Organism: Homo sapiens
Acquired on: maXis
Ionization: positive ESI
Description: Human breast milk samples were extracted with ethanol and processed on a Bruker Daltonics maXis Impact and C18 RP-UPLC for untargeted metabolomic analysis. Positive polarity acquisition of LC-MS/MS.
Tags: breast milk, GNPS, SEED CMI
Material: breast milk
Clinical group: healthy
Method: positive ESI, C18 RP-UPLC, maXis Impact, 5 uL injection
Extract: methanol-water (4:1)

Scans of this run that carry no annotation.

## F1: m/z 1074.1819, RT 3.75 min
139.0565; 5 | 183.1491; 18 | 189.1254; 7 | 209.1145; 6 | 211.1473; 38 | 212.1483; 6 | 214.1600; 6 | 233.0772; 7 | 244.0910; 8 | 270.1488; 8 | 286.1760; 100 | 287.1751; 16 | 385.2547; 6 | 797.6454; 6 | 840.3231; 6 | 860.7683; 9 | 886.5149; 5 | 896.7674; 5 | 939.7579; 7 | 945.7684; 5 | 966.4362; 5 | 979.1109; 8

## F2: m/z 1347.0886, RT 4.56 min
143.1158; 34 | 169.1348; 37 | 171.1114; 31 | 197.1291; 21 | 268.1650; 21 | 325.1882; 100 | 396.2234; 55 | 495.2965; 23 | 509.3062; 58 | 566.3331; 20 | 580.3487; 20 | 622.3964; 33 | 666.3438; 20 | 679.4156; 28 | 735.4810; 22 | 784.9435; 23 | 792.4904; 32 | 862.4667; 26 | 1143.6510; 21 | 1290.3773; 20 | 1290.7288; 22 | 1347.0917; 44

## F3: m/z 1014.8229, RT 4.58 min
143.1177; 49 | 169.1337; 100 | 183.1493; 35 | 197.1280; 33 | 205.1199; 55 | 268.1651; 35 | 280.1662; 45 | 298.1759; 47 | 325.1845; 93 | 396.2222; 67 | 397.2299; 25 | 408.2286; 29 | 426.2345; 38 | 509.3057; 46 | 572.3264; 34 | 572.8307; 26 | 622.3920; 29 | 623.3888; 25 | 729.4064; 26 | 735.4868; 30 | 862.4778; 37 | 863.4782; 25

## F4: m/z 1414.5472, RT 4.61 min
183.1501; 42 | 185.1635; 43 | 211.1452; 46 | 213.1597; 79 | 226.1178; 25 | 310.2127; 100 | 311.2187; 22 | 354.1838; 30 | 395.2993; 30 | 415.2545; 18 | 423.3003; 61 | 448.2261; 15 | 453.2420; 46 | 552.3144; 17 | 553.3216; 20 | 784.9355; 16 | 862.4836; 22 | 863.4875; 15 | 1361.2708; 28 | 1361.5015; 17 | 1361.7588; 22 | 1414.5537; 43

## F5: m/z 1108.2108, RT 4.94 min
85.0495; 20 | 110.0715; 15 | 211.1431; 9 | 226.1197; 77 | 227.1222; 10 | 230.1092; 9 | 248.1212; 9 | 257.1436; 9 | 323.1754; 12 | 327.1579; 15 | 345.1767; 100 | 346.1791; 23 | 408.2632; 10 | 436.2560; 39 | 437.2624; 12 | 470.2525; 13 | 555.3140; 23 | 780.4226; 27 | 846.4526; 9 | 976.5340; 9 | 1015.8297; 10 | 1022.1917; 11

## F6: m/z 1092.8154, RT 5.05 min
115.0846; 16 | 136.0775; 23 | 169.1342; 25 | 183.1491; 39 | 185.0891; 11 | 198.1210; 21 | 211.1436; 45 | 226.1185; 100 | 226.1510; 18 | 268.1668; 14 | 280.1643; 12 | 282.1819; 13 | 323.1700; 18 | 339.2022; 15 | 436.2593; 21 | 480.3190; 17 | 549.3286; 16 | 578.3029; 13 | 598.3178; 11 | 677.3850; 13 | 683.3761; 11 | 698.3625; 14

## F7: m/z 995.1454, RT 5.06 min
169.0925; 22 | 183.1503; 28 | 198.1313; 15 | 211.1441; 41 | 217.1317; 21 | 226.1183; 100 | 227.1165; 18 | 245.1322; 19 | 309.1561; 16 | 313.1911; 14 | 323.1714; 17 | 340.1882; 18 | 354.1784; 22 | 356.1894; 16 | 374.1745; 15 | 436.2526; 17 | 453.2484; 30 | 566.3376; 14 | 578.3243; 16 | 598.3052; 15 | 624.3724; 22 | 716.3522; 16

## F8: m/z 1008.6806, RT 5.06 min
115.0856; 16 | 136.0773; 17 | 169.1321; 12 | 183.1491; 33 | 198.1261; 14 | 211.1434; 28 | 226.1198; 100 | 227.1216; 14 | 245.1248; 15 | 268.1609; 13 | 282.1794; 13 | 295.1743; 12 | 318.1428; 18 | 323.1727; 11 | 354.1746; 12 | 436.2563; 17 | 453.2475; 12 | 533.3054; 13 | 572.8336; 13 | 598.3022; 17 | 624.3669; 18 | 663.3942; 11

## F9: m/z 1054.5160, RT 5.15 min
169.1341; 24 | 181.0960; 20 | 183.1493; 41 | 197.1268; 24 | 198.1249; 25 | 203.1190; 22 | 211.1432; 80 | 217.1341; 23 | 226.1178; 100 | 227.1242; 21 | 245.1360; 23 | 257.1283; 20 | 268.1626; 21 | 323.1735; 30 | 327.1680; 27 | 367.2321; 20 | 436.2567; 31 | 440.2515; 25 | 453.2588; 19 | 473.2430; 19 | 533.3065; 19 | 624.3719; 34

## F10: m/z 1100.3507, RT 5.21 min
101.0718; 13 | 110.0704; 13 | 183.1480; 46 | 198.1218; 14 | 205.1194; 16 | 211.1449; 31 | 212.1404; 21 | 226.1164; 100 | 268.1304; 23 | 282.1808; 16 | 309.1580; 12 | 367.2378; 16 | 381.2099; 14 | 399.2231; 22 | 436.2535; 14 | 453.2455; 12 | 473.2401; 19 | 491.2634; 13 | 511.2936; 19 | 566.3021; 14 | 784.9464; 14 | 1046.5823; 13

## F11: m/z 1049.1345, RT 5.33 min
115.0899; 16 | 136.0789; 13 | 183.1495; 33 | 184.1532; 15 | 211.1423; 22 | 226.1182; 100 | 227.1231; 19 | 323.1721; 12 | 340.1788; 16 | 354.1773; 15 | 412.2477; 12 | 422.2404; 15 | 425.2458; 17 | 436.2609; 15 | 440.2343; 14 | 453.2496; 21 | 459.2246; 12 | 470.2658; 13 | 573.3223; 14 | 578.2947; 15 | 721.4130; 12 | 784.9391; 12

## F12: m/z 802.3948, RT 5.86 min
109.1074; 8 | 118.9708; 6 | 150.0133; 7 | 152.9763; 6 | 192.9457; 6 | 220.0398; 50 | 268.0647; 7 | 286.0669; 10 | 337.2743; 100 | 338.2754; 19 | 339.2781; 6 | 385.1327; 6 | 431.3736; 5 | 466.1320; 8 | 552.6405; 7 | 556.3174; 11 | 566.5903; 8 | 571.0473; 6 | 573.8862; 6 | 586.3248; 5 | 678.9704; 6 | 766.3824; 6

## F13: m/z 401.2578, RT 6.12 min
211.1013; 11 | 229.1128; 18 | 247.1206; 52 | 248.1255; 6 | 249.1538; 4 | 265.1329; 100 | 266.1351; 8 | 283.1414; 8

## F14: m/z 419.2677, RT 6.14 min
211.0989; 10 | 212.1045; 3 | 229.1109; 17 | 230.1090; 2 | 247.1217; 63 | 248.1241; 8 | 265.1323; 100 | 266.1348; 11 | 283.1428; 10

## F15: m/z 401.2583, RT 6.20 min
117.0018; 5 | 136.9297; 5 | 226.9762; 5 | 229.1086; 18 | 237.1062; 6 | 238.0148; 5 | 247.0820; 6 | 247.1213; 59 | 247.2448; 5 | 247.3135; 5 | 248.1196; 6 | 249.1224; 6 | 249.1536; 5 | 258.0157; 5 | 265.1333; 100 | 266.1387; 6 | 267.1306; 9 | 275.9976; 5 | 276.8357; 6 | 283.1559; 7 | 359.0737; 5 | 377.0760; 6

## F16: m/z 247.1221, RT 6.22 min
129.0208; 60 | 134.0092; 48 | 164.9894; 54 | 181.0582; 60 | 229.1114; 100 | 230.1152; 44

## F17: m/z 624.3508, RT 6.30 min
234.0504; 2 | 337.2738; 6 | 353.9550; 2 | 393.9737; 5 | 413.9762; 4 | 415.9682; 2 | 455.9892; 3 | 475.9973; 2 | 477.9923; 6 | 540.0056; 14 | 558.0119; 4 | 622.0292; 100

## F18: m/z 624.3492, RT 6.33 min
331.9533; 3 | 337.2755; 5 | 338.2742; 2 | 393.9747; 4 | 475.9938; 4 | 477.9909; 7 | 540.0051; 12 | 541.0062; 2 | 558.0154; 5 | 622.0288; 100

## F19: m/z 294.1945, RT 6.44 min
84.9587; 7 | 95.0987; 5 | 98.9740; 6 | 100.9922; 14 | 112.0287; 11 | 117.0652; 5 | 131.0009; 33 | 149.0128; 52 | 167.0230; 51 | 178.0840; 5 | 185.0367; 9 | 190.0389; 6 | 201.1836; 7 | 209.0276; 4 | 223.0522; 33 | 239.1365; 14 | 257.1439; 14 | 257.2245; 8 | 258.2138; 8 | 275.1523; 100 | 276.1564; 14 | 277.1579; 6

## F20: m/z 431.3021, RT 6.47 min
112.0298; 17 | 121.0321; 11 | 131.0021; 24 | 132.0043; 14 | 149.0127; 30 | 167.0226; 47 | 183.1718; 13 | 203.1123; 21 | 212.1150; 13 | 223.0484; 100 | 239.1313; 16 | 257.1438; 16 | 257.2112; 12 | 275.1545; 77 | 276.1606; 17 | 293.1629; 40 | 294.1903; 11 | 311.1746; 10 | 331.1797; 42 | 332.1779; 10 | 349.1903; 75 | 350.1911; 13

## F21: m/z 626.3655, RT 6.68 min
133.0062; 6 | 136.0883; 7 | 137.0766; 9 | 154.0896; 8 | 172.0970; 14 | 228.9835; 6 | 245.2806; 5 | 254.9384; 5 | 339.2892; 44 | 340.2883; 6 | 370.2717; 6 | 421.1673; 6 | 440.9404; 5 | 541.0023; 9 | 554.3336; 5 | 559.0233; 6 | 572.3403; 12 | 573.3289; 7 | 611.3654; 5 | 622.0527; 5 | 623.0305; 100 | 624.0228; 23

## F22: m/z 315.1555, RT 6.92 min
105.0340; 5 | 134.9995; 3 | 148.9676; 5 | 149.0104; 3 | 149.0669; 7 | 150.0286; 4 | 156.9977; 6 | 168.9935; 4 | 179.0520; 4 | 211.9798; 4 | 219.1745; 7 | 239.1304; 29 | 251.0715; 8 | 257.1418; 24 | 269.0852; 5 | 271.0984; 7 | 275.1533; 100 | 275.1997; 5 | 276.1562; 7 | 293.1639; 36 | 294.1658; 9 | 311.1737; 6

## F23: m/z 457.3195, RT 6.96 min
239.1326; 12 | 257.1424; 23 | 258.1452; 2 | 275.1530; 100 | 276.1566; 13 | 277.1878; 6 | 293.1626; 44 | 294.1670; 5 | 311.1744; 7

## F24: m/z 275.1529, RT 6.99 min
113.9987; 2 | 115.0065; 2 | 131.0875; 1 | 138.9915; 1 | 146.9997; 1 | 165.0073; 3 | 165.0444; 2 | 184.9221; 1 | 193.0913; 1 | 199.1137; 1 | 199.1753; 1 | 217.0661; 1 | 218.1108; 1 | 234.1171; 1 | 239.1314; 23 | 240.1387; 5 | 251.1441; 2 | 257.1411; 20 | 258.1497; 2 | 264.2066; 2 | 268.8419; 2 | 275.1525; 100

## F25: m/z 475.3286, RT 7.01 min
239.1331; 8 | 240.1371; 4 | 257.1410; 30 | 258.1456; 3 | 275.1526; 100 | 276.1549; 11 | 277.1565; 2 | 293.1627; 30 | 294.1678; 4 | 311.1774; 3

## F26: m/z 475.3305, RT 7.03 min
110.9927; 2 | 201.0304; 2 | 223.1533; 2 | 239.1304; 10 | 240.1360; 7 | 257.1414; 22 | 257.1989; 2 | 275.1512; 100 | 276.1551; 7 | 277.1517; 3 | 293.1638; 39 | 294.1610; 6 | 306.9961; 2 | 311.1731; 6 | 318.9910; 2 | 341.2065; 4 | 344.0479; 2 | 360.9298; 2 | 426.9584; 2 | 439.3083; 6 | 457.3173; 4

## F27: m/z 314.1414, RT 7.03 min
85.0644; 5 | 93.0689; 6 | 110.9774; 6 | 121.0983; 5 | 149.0588; 11 | 158.0853; 5 | 165.0343; 7 | 179.0553; 5 | 189.0043; 5 | 193.0737; 7 | 239.1317; 28 | 251.0747; 5 | 257.1381; 10 | 269.0803; 6 | 271.1014; 9 | 275.1544; 100 | 276.1577; 10 | 277.1540; 7 | 279.1535; 6 | 291.1281; 5 | 293.1646; 35 | 294.1703; 5

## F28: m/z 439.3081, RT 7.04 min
149.1279; 3 | 201.1846; 4 | 216.1037; 4 | 235.1096; 3 | 239.1335; 29 | 240.1297; 3 | 242.9412; 2 | 256.0976; 3 | 257.1413; 26 | 258.1491; 2 | 259.8607; 3 | 275.1522; 100 | 275.2712; 3 | 276.1569; 18 | 279.0392; 3 | 293.1623; 42 | 294.1671; 8 | 311.1808; 6 | 323.1255; 3 | 324.0079; 3 | 339.2183; 3 | 395.0793; 3

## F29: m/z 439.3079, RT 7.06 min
86.9745; 3 | 153.0198; 3 | 162.8602; 4 | 174.9851; 3 | 188.0308; 3 | 204.1141; 5 | 239.1309; 17 | 240.1379; 6 | 257.1435; 21 | 258.1411; 4 | 266.2252; 3 | 275.1521; 100 | 276.1554; 9 | 277.1566; 4 | 283.0663; 3 | 293.1633; 51 | 294.1644; 8 | 297.1339; 3 | 311.1778; 15 | 353.1920; 6 | 377.0608; 3 | 419.1723; 4

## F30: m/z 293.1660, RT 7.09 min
151.0196; 5 | 166.0122; 6 | 177.0151; 6 | 211.0982; 7 | 239.1328; 16 | 240.1355; 6 | 257.1379; 25 | 258.1424; 6 | 271.9312; 5 | 275.1088; 6 | 275.1501; 100 | 276.1562; 12 | 276.1952; 10 | 277.1444; 8 | 277.1891; 6 | 293.1624; 61

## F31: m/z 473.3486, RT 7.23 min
112.0266; 17 | 131.0026; 17 | 149.0105; 27 | 167.0233; 39 | 211.2072; 7 | 217.1270; 54 | 223.0485; 66 | 224.0502; 5 | 241.0604; 5 | 267.1600; 11 | 268.1681; 7 | 285.1715; 18 | 285.2441; 9 | 303.1850; 100 | 304.1858; 15 | 321.1926; 21 | 322.2243; 46 | 322.7270; 19 | 359.2119; 52 | 360.2082; 8 | 377.2219; 34 | 378.2246; 10

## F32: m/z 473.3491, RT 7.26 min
112.0278; 20 | 131.0013; 13 | 149.0132; 13 | 167.0232; 35 | 185.0362; 10 | 217.1267; 47 | 223.0478; 90 | 267.1676; 28 | 285.1747; 24 | 285.2431; 10 | 303.1848; 100 | 304.1853; 30 | 321.1909; 25 | 322.2278; 34 | 322.7314; 21 | 323.2296; 10 | 341.1957; 10 | 359.2095; 76 | 360.2146; 17 | 377.2249; 50 | 378.2235; 14 | 473.3466; 44

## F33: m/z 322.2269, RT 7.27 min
95.0891; 9 | 100.9862; 7 | 110.1070; 7 | 112.0288; 9 | 131.0013; 15 | 147.9928; 7 | 149.0122; 29 | 151.0109; 7 | 157.0493; 7 | 167.0249; 36 | 191.0201; 7 | 211.2029; 7 | 223.0478; 13 | 239.0718; 7 | 267.1612; 22 | 285.1776; 22 | 285.2476; 12 | 299.1282; 9 | 301.1674; 20 | 302.1741; 7 | 303.1833; 100 | 304.1867; 36

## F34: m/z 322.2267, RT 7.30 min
81.0657; 9 | 112.9907; 15 | 121.0361; 12 | 131.0017; 11 | 149.0138; 44 | 167.0226; 39 | 169.0123; 9 | 180.0605; 9 | 185.0401; 9 | 192.9805; 14 | 199.0306; 10 | 203.1209; 12 | 223.0482; 17 | 265.1556; 9 | 267.1634; 18 | 283.1524; 15 | 285.1701; 24 | 285.2336; 9 | 299.1287; 13 | 301.1664; 24 | 303.1840; 100 | 304.1875; 18

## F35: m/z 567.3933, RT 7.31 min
265.1485; 8 | 267.1623; 25 | 268.1758; 4 | 283.1561; 11 | 285.1757; 26 | 286.1746; 6 | 301.1667; 38 | 301.3175; 4 | 303.1848; 100 | 304.1885; 9 | 321.1949; 26 | 323.1701; 5 | 325.2351; 4 | 335.7492; 5 | 341.1962; 9 | 349.0397; 4 | 357.2217; 6 | 359.2117; 8 | 399.7209; 4 | 431.2262; 4 | 565.3337; 5 | 567.3921; 21

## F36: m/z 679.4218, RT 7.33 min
267.1648; 12 | 285.1432; 4 | 285.1721; 31 | 286.1826; 4 | 303.1844; 100 | 304.1921; 7 | 311.1893; 7 | 313.1904; 5 | 313.6816; 4 | 321.1982; 30 | 329.2012; 7 | 341.2028; 19 | 359.2080; 42 | 375.2509; 11 | 377.1833; 5 | 377.2152; 8 | 378.2363; 5 | 402.2415; 4 | 551.3924; 6 | 569.4105; 19 | 570.4149; 5 | 587.4099; 9

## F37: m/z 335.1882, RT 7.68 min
98.9756; 9 | 140.9854; 17 | 146.9943; 9 | 151.0072; 10 | 156.9831; 8 | 157.0140; 10 | 166.9971; 12 | 170.9914; 9 | 174.9904; 17 | 175.0273; 8 | 176.9869; 8 | 179.0165; 8 | 185.0126; 7 | 187.0103; 12 | 189.0095; 20 | 191.0026; 8 | 283.1290; 7 | 317.1783; 70 | 318.1797; 13 | 319.1882; 8 | 333.1525; 14 | 335.1892; 100

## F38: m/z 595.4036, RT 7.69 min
317.1792; 74 | 318.1818; 20 | 335.1891; 100 | 336.1923; 14 | 337.1907; 2

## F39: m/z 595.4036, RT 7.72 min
317.1784; 78 | 318.1826; 9 | 319.1582; 4 | 319.1866; 3 | 335.1903; 100 | 336.1895; 22 | 337.1949; 6

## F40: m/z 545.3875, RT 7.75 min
140.0679; 3 | 301.2059; 2 | 302.2002; 2 | 317.1798; 74 | 318.1831; 8 | 319.1866; 2 | 335.1891; 100 | 336.1921; 16 | 337.2002; 8 | 339.1847; 2 | 353.1974; 5

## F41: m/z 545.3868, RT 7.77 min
136.9351; 2 | 153.0036; 2 | 211.2164; 2 | 230.9145; 3 | 235.0206; 2 | 259.1483; 2 | 285.2823; 2 | 315.1581; 2 | 317.1788; 69 | 318.1813; 15 | 319.1860; 3 | 334.0936; 2 | 335.1896; 100 | 336.1916; 11 | 337.1895; 3 | 337.2122; 4 | 353.1982; 10 | 355.2130; 2 | 472.9729; 3 | 542.4966; 3

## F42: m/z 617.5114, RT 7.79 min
181.0096; 7 | 200.1337; 8 | 208.0038; 8 | 227.9206; 7 | 247.2085; 8 | 269.9583; 9 | 301.2014; 7 | 313.2680; 12 | 333.1558; 10 | 335.1926; 11 | 337.1018; 7 | 337.1450; 8 | 337.2034; 9 | 341.1789; 17 | 351.9647; 9 | 353.9467; 7 | 413.9842; 8 | 455.9731; 7 | 475.9957; 15 | 540.0110; 16 | 558.0180; 26 | 617.5103; 100

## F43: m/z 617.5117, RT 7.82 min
158.9083; 9 | 173.0092; 13 | 184.0827; 14 | 234.9993; 10 | 267.0703; 9 | 292.9284; 12 | 305.1066; 10 | 316.9307; 10 | 317.1990; 14 | 331.2127; 9 | 331.9597; 14 | 365.1004; 9 | 378.1887; 11 | 475.2439; 11 | 475.9839; 9 | 476.0178; 10 | 477.9937; 18 | 540.0206; 23 | 558.0197; 29 | 562.6290; 11 | 577.3881; 9 | 617.5172; 100

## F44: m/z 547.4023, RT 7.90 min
293.1774; 30 | 294.1859; 7 | 311.1902; 100 | 312.1927; 16 | 313.1963; 3 | 329.2003; 78 | 329.2662; 2 | 330.2023; 14 | 331.2070; 5 | 331.2316; 3 | 347.2119; 2

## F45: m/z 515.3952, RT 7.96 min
109.1013; 11 | 112.0284; 22 | 131.0015; 29 | 167.0229; 15 | 223.0499; 53 | 224.0502; 9 | 231.1419; 52 | 232.1430; 7 | 240.1502; 14 | 295.1931; 24 | 313.2048; 31 | 313.2760; 10 | 331.2165; 100 | 332.2243; 13 | 349.2260; 11 | 350.2567; 65 | 350.7585; 23 | 351.2640; 10 | 369.2376; 9 | 387.2420; 47 | 388.2492; 10 | 405.2513; 34

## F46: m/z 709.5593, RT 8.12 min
184.0752; 7 | 337.1859; 3 | 353.2685; 38 | 354.2677; 6 | 379.2819; 100 | 380.2895; 23 | 381.2878; 3

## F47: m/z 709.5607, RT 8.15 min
172.9937; 2 | 184.0730; 19 | 185.0777; 2 | 217.0445; 2 | 325.2109; 5 | 337.1632; 8 | 337.1985; 2 | 338.2062; 2 | 339.1670; 3 | 353.2655; 36 | 354.2727; 8 | 355.2135; 3 | 369.2029; 2 | 379.1525; 2 | 379.2819; 100 | 380.2863; 19 | 381.2883; 4 | 427.1796; 3

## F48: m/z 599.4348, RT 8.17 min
319.1967; 24 | 320.1986; 5 | 321.2249; 3 | 337.2055; 100 | 338.2092; 20 | 339.2118; 5 | 355.2137; 15 | 356.2218; 7

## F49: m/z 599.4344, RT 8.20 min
313.2727; 2 | 319.1954; 22 | 320.1930; 5 | 337.2057; 100 | 337.3803; 2 | 338.2108; 10 | 339.2390; 3 | 355.2148; 17 | 356.2150; 2

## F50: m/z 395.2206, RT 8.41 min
116.9853; 21 | 134.9974; 13 | 148.9625; 23 | 153.0197; 16 | 156.9793; 21 | 158.9929; 25 | 161.0070; 20 | 163.0267; 11 | 170.9941; 29 | 172.9900; 11 | 173.0123; 16 | 174.9889; 100 | 177.0080; 27 | 179.0000; 11 | 184.9884; 10 | 189.0063; 59 | 191.0111; 22 | 199.0261; 12 | 203.0178; 24 | 213.0427; 14 | 349.1922; 16 | 367.1985; 12

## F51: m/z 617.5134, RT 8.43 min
101.9518; 3 | 125.0618; 2 | 143.1443; 2 | 148.9918; 3 | 221.0802; 2 | 279.0546; 3 | 302.8017; 2 | 313.2715; 9 | 335.2573; 2 | 339.2815; 5 | 353.9471; 3 | 360.1844; 3 | 369.0043; 3 | 393.9758; 3 | 447.2585; 3 | 477.9897; 4 | 510.2974; 3 | 515.7515; 2 | 539.9986; 7 | 558.0201; 8 | 563.1117; 3 | 617.5094; 100

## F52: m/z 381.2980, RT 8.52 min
142.9984; 21 | 145.0152; 15 | 149.0106; 24 | 151.0043; 14 | 153.0210; 22 | 157.0177; 29 | 167.0339; 15 | 169.0168; 23 | 170.9952; 59 | 172.9921; 12 | 174.9899; 77 | 176.9847; 25 | 181.0536; 21 | 185.0121; 79 | 187.0055; 17 | 189.0056; 100 | 191.0032; 43 | 195.0718; 13 | 199.0273; 38 | 201.0136; 12 | 203.0182; 34 | 205.0188; 12

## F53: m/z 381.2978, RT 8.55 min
131.0022; 37 | 140.9833; 17 | 142.9977; 22 | 153.0218; 36 | 156.9806; 19 | 157.0150; 30 | 161.0114; 22 | 167.0370; 32 | 170.9953; 34 | 171.0288; 24 | 174.9910; 73 | 176.9858; 33 | 181.0546; 22 | 185.0092; 100 | 187.0061; 35 | 189.0059; 98 | 191.0012; 40 | 195.0684; 17 | 199.0264; 33 | 203.0217; 53 | 205.0176; 17 | 217.0418; 20

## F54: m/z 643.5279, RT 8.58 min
163.1475; 2 | 169.0296; 3 | 171.0143; 3 | 172.0184; 2 | 184.0718; 3 | 184.9002; 3 | 309.2445; 3 | 339.2241; 4 | 339.2919; 3 | 340.2960; 2 | 341.2990; 2 | 345.1469; 2 | 361.2817; 3 | 365.1132; 5 | 381.2899; 2 | 395.1474; 2 | 440.8854; 2 | 529.1659; 2 | 541.0059; 3 | 641.4342; 5 | 641.9368; 4 | 643.5274; 100

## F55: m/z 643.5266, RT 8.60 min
149.9835; 2 | 155.0195; 3 | 171.0104; 3 | 184.0736; 4 | 327.2246; 2 | 339.2107; 3 | 339.2941; 4 | 340.2941; 9 | 341.2890; 5 | 361.2819; 3 | 473.3227; 3 | 527.1099; 3 | 582.9774; 3 | 641.4355; 13 | 641.9383; 3 | 643.5249; 100

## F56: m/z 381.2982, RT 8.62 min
131.0010; 33 | 140.9916; 18 | 143.0009; 21 | 149.0104; 41 | 151.0107; 22 | 153.0183; 20 | 157.0175; 27 | 161.0118; 27 | 167.0121; 17 | 167.0362; 32 | 170.9953; 66 | 171.0326; 17 | 172.9929; 20 | 174.9891; 58 | 181.0535; 38 | 185.0096; 86 | 187.0073; 27 | 189.0053; 100 | 191.0004; 30 | 199.0279; 37 | 203.0223; 61 | 381.2989; 71

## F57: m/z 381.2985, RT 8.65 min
131.0008; 22 | 143.0020; 15 | 144.9969; 13 | 145.0147; 15 | 151.0085; 23 | 155.0186; 11 | 157.0161; 17 | 167.0399; 12 | 169.0310; 19 | 170.9979; 25 | 173.0179; 11 | 174.9918; 55 | 176.9823; 21 | 181.0553; 33 | 185.0115; 35 | 187.0062; 10 | 189.0059; 100 | 191.0019; 15 | 199.0279; 15 | 203.0232; 36 | 225.0436; 12 | 381.2970; 31

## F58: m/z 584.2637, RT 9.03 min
227.1166; 5 | 255.1521; 2 | 269.1044; 3 | 271.1083; 4 | 271.1406; 4 | 286.1324; 23 | 287.1343; 4 | 299.1395; 100 | 300.1433; 16 | 301.1468; 2 | 511.2347; 4

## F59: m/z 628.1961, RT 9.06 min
167.0557; 16 | 223.0667; 29 | 225.0469; 27 | 226.0423; 6 | 267.0023; 12 | 281.0517; 12 | 285.0057; 27 | 299.0638; 25 | 300.0640; 10 | 303.0180; 9 | 341.0166; 9 | 355.0707; 100 | 356.0732; 27 | 357.0620; 14 | 359.0308; 22 | 361.0269; 8 | 371.1012; 16 | 372.0957; 6 | 373.0796; 9 | 373.1001; 9 | 429.0944; 11 | 430.0824; 8

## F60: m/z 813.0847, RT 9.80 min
117.0919; 69 | 184.0753; 100 | 233.1743; 58 | 271.7121; 18 | 310.1720; 13 | 367.2711; 16 | 388.0069; 13 | 389.2485; 30 | 408.3003; 14 | 447.2967; 39 | 503.3215; 26 | 504.3281; 14 | 505.3372; 43 | 515.4309; 13 | 563.3836; 24 | 564.3794; 14 | 621.4138; 21 | 622.4287; 14 | 677.4465; 13 | 679.4603; 37 | 737.5014; 29 | 737.5472; 16

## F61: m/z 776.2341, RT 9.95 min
167.0570; 17 | 223.0660; 29 | 225.0444; 22 | 266.9998; 8 | 281.0508; 16 | 285.0094; 17 | 297.0812; 14 | 299.0636; 38 | 300.0622; 12 | 303.0190; 7 | 341.0179; 16 | 355.0709; 100 | 356.0700; 27 | 357.0687; 19 | 359.0311; 43 | 360.0372; 16 | 361.0194; 10 | 371.1024; 21 | 373.1018; 11 | 429.0904; 24 | 430.0829; 13 | 445.1208; 10

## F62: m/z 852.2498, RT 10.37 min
167.0588; 12 | 223.0605; 12 | 224.0662; 8 | 225.0435; 12 | 281.0495; 14 | 285.0074; 21 | 297.0801; 8 | 299.0638; 50 | 341.0183; 8 | 355.0684; 100 | 356.0688; 30 | 357.0677; 23 | 358.0768; 10 | 359.0325; 32 | 360.0266; 16 | 371.1014; 25 | 372.1023; 15 | 373.0788; 16 | 429.0861; 28 | 430.0900; 16 | 445.1223; 11 | 447.1076; 8

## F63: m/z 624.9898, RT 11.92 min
91.0543; 8 | 153.0347; 8 | 173.0190; 9 | 174.9906; 9 | 223.0972; 12 | 245.0342; 9 | 265.2577; 8 | 305.0916; 6 | 312.1536; 8 | 313.2760; 18 | 331.9520; 9 | 339.2884; 8 | 405.2243; 10 | 455.9898; 7 | 512.3220; 7 | 540.0010; 10 | 558.0073; 8 | 559.0141; 7 | 599.3864; 6 | 622.0269; 100 | 623.0325; 18 | 623.3815; 11

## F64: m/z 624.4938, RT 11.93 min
171.0268; 4 | 205.0185; 4 | 209.0784; 6 | 220.0852; 6 | 220.2105; 4 | 229.9259; 4 | 231.1102; 4 | 235.0365; 5 | 245.0288; 4 | 259.9181; 4 | 291.9389; 10 | 301.0635; 4 | 313.2723; 11 | 339.1750; 5 | 339.3000; 4 | 411.2633; 5 | 413.9742; 5 | 415.9668; 6 | 457.9745; 4 | 483.2799; 4 | 540.0067; 17 | 622.0275; 100

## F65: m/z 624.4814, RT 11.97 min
133.0873; 3 | 135.1184; 3 | 140.9867; 3 | 211.0833; 3 | 265.2616; 4 | 287.0776; 4 | 292.9179; 3 | 313.2708; 5 | 351.9558; 3 | 393.9637; 4 | 405.2173; 3 | 411.9770; 3 | 475.9883; 4 | 477.9971; 4 | 483.2556; 3 | 520.0333; 3 | 540.0013; 26 | 540.0950; 3 | 558.0071; 8 | 578.5206; 6 | 621.9136; 3 | 622.0279; 100
